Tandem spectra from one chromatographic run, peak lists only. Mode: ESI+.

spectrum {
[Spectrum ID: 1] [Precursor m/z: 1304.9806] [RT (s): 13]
622.0452[9]
663.9449[13]
683.9567[20]
701.9603[100]
702.9578[21]
702.9940[20]
703.9567[42]
706.8112[11]
711.9555[21]
729.7513[10]
905.4590[20]
988.1753[11]
1043.4622[18]
1056.6770[12]
}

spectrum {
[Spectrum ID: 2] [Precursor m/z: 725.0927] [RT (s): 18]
104.0706[55]
106.0779[11]
227.0671[10]
255.9770[8]
291.9518[9]
295.9745[8]
381.0750[7]
415.9816[8]
493.8323[7]
539.9996[9]
622.0264[100]
624.0339[9]
681.9246[8]
701.9498[7]
}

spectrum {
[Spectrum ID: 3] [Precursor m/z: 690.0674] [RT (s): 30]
227.9248[8]
331.9446[8]
378.8952[9]
417.0992[9]
436.8156[8]
484.7896[8]
527.8743[9]
529.6071[8]
540.0078[11]
576.1956[9]
582.8585[8]
617.3005[9]
622.0306[100]
623.0275[16]
}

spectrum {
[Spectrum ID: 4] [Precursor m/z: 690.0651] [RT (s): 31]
189.0565[10]
205.9385[8]
313.2229[8]
343.2032[7]
395.9970[7]
415.9627[7]
544.6382[9]
558.0175[8]
567.2764[8]
584.7944[7]
585.6987[8]
602.0153[9]
622.0253[100]
623.0278[19]
}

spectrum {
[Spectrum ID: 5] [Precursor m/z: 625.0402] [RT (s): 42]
289.9422[3]
331.9530[3]
393.9707[3]
413.9771[4]
415.9735[3]
455.9859[4]
475.9944[3]
477.9891[7]
478.9886[2]
540.0068[15]
541.0087[4]
558.0140[4]
622.0288[100]
623.0309[36]
}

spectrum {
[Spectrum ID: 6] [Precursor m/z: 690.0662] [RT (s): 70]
319.8736[8]
320.0016[13]
372.7779[8]
404.4379[9]
452.8838[9]
458.0097[10]
539.9982[8]
540.0335[17]
558.0374[8]
558.0750[9]
599.9219[8]
603.9220[11]
622.0288[100]
623.0303[19]
}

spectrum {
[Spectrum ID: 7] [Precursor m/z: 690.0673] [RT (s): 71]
413.9640[7]
448.0268[7]
477.9792[10]
497.8306[8]
512.3622[7]
539.9875[9]
540.0239[12]
540.7895[7]
558.0376[7]
622.0276[100]
622.1314[7]
622.1660[7]
623.0337[11]
627.3351[7]
}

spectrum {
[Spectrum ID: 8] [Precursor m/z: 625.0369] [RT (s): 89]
291.9396[2]
331.9531[3]
351.9604[3]
393.9709[4]
413.9774[3]
415.9688[3]
455.9846[4]
475.9913[4]
477.9878[10]
540.0057[15]
541.0078[5]
558.0156[7]
622.0287[100]
623.0311[45]
}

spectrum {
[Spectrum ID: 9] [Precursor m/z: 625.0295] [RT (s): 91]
289.9427[3]
331.9563[3]
352.9439[2]
393.9677[5]
413.9762[4]
415.9716[2]
455.9861[4]
475.9926[5]
477.9894[6]
540.0053[21]
541.0090[5]
558.0167[7]
622.0294[100]
623.0316[41]
}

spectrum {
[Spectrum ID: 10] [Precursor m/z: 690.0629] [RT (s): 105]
151.0452[7]
287.9362[7]
330.9489[9]
370.9066[10]
406.9646[7]
423.6705[7]
430.9041[8]
491.3254[7]
540.0110[7]
614.8966[7]
622.0294[100]
623.0315[14]
623.9972[7]
643.7653[8]
}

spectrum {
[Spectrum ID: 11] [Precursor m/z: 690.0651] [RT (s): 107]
288.9290[6]
403.2468[8]
437.8452[6]
457.8221[6]
471.4621[6]
524.2803[8]
540.0012[17]
553.7007[6]
558.0599[6]
600.1747[6]
611.7501[6]
622.0254[100]
623.0245[11]
637.9717[6]
}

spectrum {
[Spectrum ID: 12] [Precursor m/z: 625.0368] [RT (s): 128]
289.9413[2]
331.9521[3]
393.9703[5]
413.9759[3]
415.9713[3]
455.9867[3]
457.9826[2]
475.9926[4]
477.9877[5]
540.0050[14]
541.0085[6]
558.0151[6]
622.0283[100]
623.0309[35]
}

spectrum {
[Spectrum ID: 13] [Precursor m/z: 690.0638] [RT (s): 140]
357.2082[8]
400.3697[7]
400.9069[10]
415.8130[7]
443.8071[8]
468.7660[8]
482.9528[7]
519.6927[6]
540.0066[12]
547.7380[7]
622.0291[100]
623.0321[12]
624.0488[8]
681.0062[6]
}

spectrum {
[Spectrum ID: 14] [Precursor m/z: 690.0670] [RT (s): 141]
162.1964[7]
204.9793[6]
343.9109[7]
359.0782[7]
369.3805[6]
396.8800[6]
415.9588[9]
430.5206[7]
437.9037[8]
506.3129[13]
527.8194[6]
562.0085[8]
622.0295[100]
623.0283[15]
}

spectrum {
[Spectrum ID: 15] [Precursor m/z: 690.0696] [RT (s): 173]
130.9972[6]
386.0306[6]
387.1409[7]
428.3246[7]
477.9957[11]
508.8037[8]
515.3820[8]
540.0027[9]
541.0142[9]
558.0704[8]
622.0303[100]
623.0280[18]
624.0291[8]
625.0164[8]
}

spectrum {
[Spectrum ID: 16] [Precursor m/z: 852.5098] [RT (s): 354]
128.9821[4]
156.0792[5]
197.1465[4]
313.8678[4]
358.9469[4]
418.8355[4]
518.7645[4]
523.9628[5]
533.9316[5]
538.9559[4]
709.7541[4]
850.8811[4]
851.0029[5]
852.5086[100]
}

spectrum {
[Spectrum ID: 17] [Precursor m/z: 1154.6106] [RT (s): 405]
101.0723[18]
104.0537[44]
129.1020[31]
159.0773[19]
171.1473[21]
185.0948[34]
207.0803[45]
219.0744[20]
228.1341[26]
294.1104[36]
327.2058[20]
328.2097[20]
391.1640[100]
492.2115[21]
}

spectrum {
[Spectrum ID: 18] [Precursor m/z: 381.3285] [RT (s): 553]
111.0362[19]
113.0128[22]
129.0477[34]
130.0432[20]
145.0369[15]
163.9790[11]
189.0075[11]
197.1129[12]
220.1789[14]
347.2934[17]
363.3112[14]
365.3002[11]
366.3013[13]
381.3306[100]
}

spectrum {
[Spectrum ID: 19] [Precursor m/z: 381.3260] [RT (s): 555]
93.0711[10]
95.0090[12]
111.0372[37]
113.0198[10]
127.0346[16]
129.0471[14]
132.0348[9]
162.9622[9]
220.1723[10]
226.0198[9]
264.9168[9]
347.2873[12]
363.3178[12]
381.3313[100]
}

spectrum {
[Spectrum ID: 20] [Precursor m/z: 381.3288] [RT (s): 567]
95.0051[10]
111.0396[17]
113.0154[9]
129.0469[32]
129.0859[10]
145.0444[27]
149.9210[8]
179.1245[8]
189.1662[10]
191.9603[10]
295.9030[8]
323.3719[8]
363.3175[11]
381.3293[100]
}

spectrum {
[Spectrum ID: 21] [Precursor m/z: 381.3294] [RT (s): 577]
97.0019[14]
98.9761[10]
113.0158[20]
129.0478[25]
130.0508[15]
145.0420[15]
169.0489[10]
179.8784[15]
205.9074[14]
251.8427[10]
290.9643[11]
363.3183[18]
365.2989[21]
381.3292[100]
}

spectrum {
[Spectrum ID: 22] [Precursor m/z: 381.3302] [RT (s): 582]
95.0108[11]
100.0849[15]
101.0440[10]
111.0392[33]
113.0142[15]
127.0294[19]
129.0484[53]
145.0433[34]
190.8901[13]
251.9530[10]
345.2597[11]
363.3172[24]
365.2877[16]
381.3296[100]
}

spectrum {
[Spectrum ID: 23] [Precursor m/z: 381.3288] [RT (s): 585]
95.0055[8]
111.0373[29]
115.0304[7]
129.0462[28]
131.0274[7]
145.0425[13]
191.1403[9]
205.9759[7]
227.9640[7]
345.2643[7]
347.2866[11]
363.3153[22]
365.3103[8]
381.3280[100]
}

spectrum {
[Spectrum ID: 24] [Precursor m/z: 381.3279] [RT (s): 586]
100.0193[9]
111.0364[11]
112.0382[8]
116.9599[7]
121.9492[9]
127.0283[10]
129.0460[20]
131.0542[10]
145.0419[15]
179.0154[7]
347.2846[10]
363.3182[14]
365.2964[7]
381.3282[100]
}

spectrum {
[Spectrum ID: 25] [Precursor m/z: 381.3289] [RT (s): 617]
111.0360[47]
112.0348[9]
115.9603[9]
127.0319[14]
129.0473[28]
130.0459[9]
135.9219[11]
139.0178[10]
145.0420[12]
162.0573[10]
210.8960[10]
363.3224[30]
364.3220[10]
381.3283[100]
}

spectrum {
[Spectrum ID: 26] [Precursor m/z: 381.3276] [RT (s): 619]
95.0039[17]
111.0365[18]
111.9738[12]
114.9601[10]
127.0308[19]
129.0450[46]
145.0413[24]
190.8765[10]
266.0573[10]
279.8331[11]
363.3208[27]
365.3016[15]
379.7709[10]
381.3300[100]
}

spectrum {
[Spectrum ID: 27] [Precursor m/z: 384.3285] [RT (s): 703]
94.9489[9]
111.0406[7]
112.0454[9]
141.9615[7]
158.9791[7]
159.0694[7]
161.0087[8]
187.8723[8]
265.2148[7]
287.8189[7]
303.8707[7]
381.3264[7]
382.3364[11]
384.3268[100]
}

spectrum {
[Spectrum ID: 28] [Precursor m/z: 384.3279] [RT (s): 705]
129.0565[8]
137.0858[6]
142.9391[6]
147.0090[6]
162.0903[6]
173.9991[7]
190.9067[7]
257.1653[6]
312.0246[6]
320.1052[7]
331.1933[8]
348.1834[8]
382.3334[13]
384.3278[100]
}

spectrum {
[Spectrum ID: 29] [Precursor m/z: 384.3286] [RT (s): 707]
81.9895[10]
95.0884[10]
103.0204[8]
140.9446[7]
143.0819[7]
146.0420[9]
177.0232[7]
186.1484[8]
188.8574[8]
210.9944[7]
269.0006[8]
283.2696[8]
364.3175[9]
384.3290[100]
}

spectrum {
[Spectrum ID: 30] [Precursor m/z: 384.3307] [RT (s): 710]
97.1019[11]
99.0692[9]
126.9376[7]
131.0452[7]
145.1155[8]
171.9751[9]
210.9655[7]
230.8704[7]
258.8230[10]
322.1827[7]
365.3226[7]
382.1190[8]
382.3211[13]
384.3271[100]
}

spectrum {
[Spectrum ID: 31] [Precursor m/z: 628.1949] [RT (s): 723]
223.0630[29]
224.0653[13]
225.0399[36]
266.9987[17]
281.0515[16]
285.0094[25]
299.0622[50]
300.0643[13]
341.0225[13]
355.0694[100]
356.0700[30]
357.0676[21]
371.1006[18]
373.0962[13]
}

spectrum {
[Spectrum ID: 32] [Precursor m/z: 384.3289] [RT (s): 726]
74.0482[9]
111.0388[10]
128.9526[6]
174.1276[7]
186.9874[6]
201.1194[6]
204.1280[6]
211.1357[6]
219.8892[7]
342.2870[6]
344.3293[6]
370.2718[6]
382.3295[7]
384.3295[100]
}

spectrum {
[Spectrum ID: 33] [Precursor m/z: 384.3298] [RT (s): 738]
103.0143[7]
113.0389[6]
117.0245[7]
132.9435[7]
147.0391[7]
148.0378[6]
168.0448[8]
170.9362[6]
179.0341[6]
239.0933[6]
272.1009[6]
345.1810[6]
382.3370[9]
384.3287[100]
}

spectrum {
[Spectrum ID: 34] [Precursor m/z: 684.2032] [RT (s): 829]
149.0447[46]
221.0824[71]
225.0431[42]
239.0939[53]
281.0492[38]
299.0660[40]
341.0189[34]
355.0736[54]
356.0739[49]
359.0283[100]
360.0345[38]
400.9935[26]
429.0891[61]
430.0900[43]
}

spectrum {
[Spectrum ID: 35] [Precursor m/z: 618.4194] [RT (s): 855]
121.0179[31]
139.9972[43]
163.0867[28]
165.0988[55]
167.9984[36]
202.1020[31]
291.2290[34]
455.9879[29]
477.9891[31]
521.7167[26]
539.9988[100]
558.0153[46]
616.4942[32]
618.4134[31]
}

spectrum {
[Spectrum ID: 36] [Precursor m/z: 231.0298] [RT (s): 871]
86.0979[13]
107.0634[17]
121.9684[14]
123.9698[13]
132.9672[14]
137.0581[13]
148.0903[14]
148.9774[100]
149.0655[14]
150.9743[35]
158.9710[27]
160.9762[13]
161.1072[17]
180.0040[14]
}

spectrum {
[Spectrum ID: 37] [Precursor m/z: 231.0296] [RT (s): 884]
120.9526[13]
130.9652[16]
131.9663[16]
140.9922[12]
148.0902[15]
148.9769[100]
150.9754[30]
151.1217[12]
158.9742[33]
159.9770[15]
160.9717[30]
168.0659[15]
187.1212[13]
211.1316[14]
}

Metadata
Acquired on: maXis Impact
Study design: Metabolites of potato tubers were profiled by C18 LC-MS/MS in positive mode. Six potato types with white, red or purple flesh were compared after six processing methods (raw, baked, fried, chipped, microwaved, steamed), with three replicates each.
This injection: run type: blank; method: C18 reversed-phase, positive polarity, maXis Impact
Project: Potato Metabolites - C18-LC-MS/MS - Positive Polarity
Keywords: Potato metabolites
Repository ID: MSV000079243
